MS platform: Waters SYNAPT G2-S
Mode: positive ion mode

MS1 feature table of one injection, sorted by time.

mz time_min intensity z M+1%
429.235 8.60 2.9e2 - -
577.243 8.63 4.0e2 - -
474.132 8.63 3.6e2 - -
285.212 8.63 3.6e2 - -
570.449 8.63 3.5e2 - -
352.106 8.63 2.9e2 - -
232.093 8.63 2.8e2 - -
365.105 8.65 3.3e2 - -
263.052 8.67 2.9e2 - -
615.394 8.67 2.8e2 - -
403.099 8.68 4.4e2 - -
613.173 8.68 4.0e2 - -
630.275 8.68 3.8e2 - -
251.097 8.68 3.0e2 - -
317.101 8.68 3.0e2 - -
299.106 8.68 2.9e2 - -
688.508 8.68 2.9e2 - -
401.212 8.70 5.1e2 - -
377.094 8.70 4.8e2 - -
361.137 8.70 4.6e2 - -
324.144 8.70 4.0e2 - -
309.040 8.70 3.5e2 - -
800.239 8.72 4.1e2 - -
348.082 8.72 4.0e2 - -
308.183 8.72 3.5e2 - -
366.156 8.72 3.2e2 - -
302.042 8.72 3.1e2 - -
232.064 8.74 5.8e2 - -
836.240 8.74 4.1e2 - -
222.071 8.74 4.0e2 - -
528.507 8.74 3.7e2 - -
345.091 8.75 4.7e2 - -
460.472 8.75 4.5e2 - -
837.225 8.75 4.4e2 - -
354.279 8.75 4.3e2 - -
247.163 8.77 4.6e2 - -
479.208 8.77 4.3e2 - -
332.052 8.77 3.7e2 - -
674.309 8.77 3.2e2 - -
490.150 8.77 2.8e2 - -
374.335 8.79 3.2e2 - -
371.119 8.80 5.5e2 - -
122.080 8.80 3.8e2 - -
361.066 8.82 4.5e2 - -
353.213 8.82 3.2e2 - -
303.100 8.82 2.9e2 - -
269.300 8.84 5.1e2 - -
351.110 8.84 4.5e2 - -
623.295 8.84 4.1e2 - -
332.059 8.84 3.7e2 - -
458.158 8.84 3.4e2 - -
686.235 8.84 3.1e2 - -
472.167 8.86 4.6e2 - -
236.087 8.86 3.0e2 - -
212.125 8.90 3.2e2 - -
221.084 8.90 3.2e2 - -
305.060 8.92 4.7e2 - -
309.038 8.92 4.3e2 - -
516.530 8.92 3.8e2 - -
351.106 8.92 3.3e2 - -
346.199 8.92 3.1e2 - -
843.375 8.92 3.1e2 - -
280.115 8.92 3.0e2 - -
378.093 8.92 3.0e2 - -
352.108 8.92 2.8e2 - -
376.353 8.94 5.2e2 - -
148.085 8.94 2.8e2 - -
401.124 8.95 4.8e2 - -
413.260 8.95 4.6e2 - -
537.157 8.95 4.6e2 - -
666.575 8.95 3.8e2 - -
259.057 8.95 3.8e2 - -
335.135 8.97 4.4e2 - -
570.587 8.97 3.1e2 - -
455.139 8.97 3.1e2 - -
329.099 8.99 5.3e2 - -
474.131 8.99 3.8e2 - -
691.589 8.99 3.4e2 - -
328.353 8.99 3.2e2 - -
836.216 9.00 5.8e2 - -
361.133 9.00 4.6e2 - -
318.093 9.00 4.3e2 - -
289.088 9.00 4.2e2 - -
335.131 9.00 4.0e2 - -
472.445 9.00 3.3e2 - -
295.170 9.00 3.2e2 - -
350.193 9.00 3.1e2 - -
843.380 9.00 2.9e2 - -
229.047 9.02 5.2e2 - -
404.202 9.02 3.7e2 - -
147.009 9.02 3.5e2 - -
387.090 9.04 5.3e2 - -
222.070 9.04 4.6e2 - -
429.082 9.04 4.3e2 - -
422.466 9.04 3.2e2 - -
424.195 9.04 3.2e2 - -
349.325 9.04 2.9e2 - -
706.323 9.04 2.8e2 - -
277.068 9.06 4.4e2 - -
599.227 9.06 4.2e2 - -
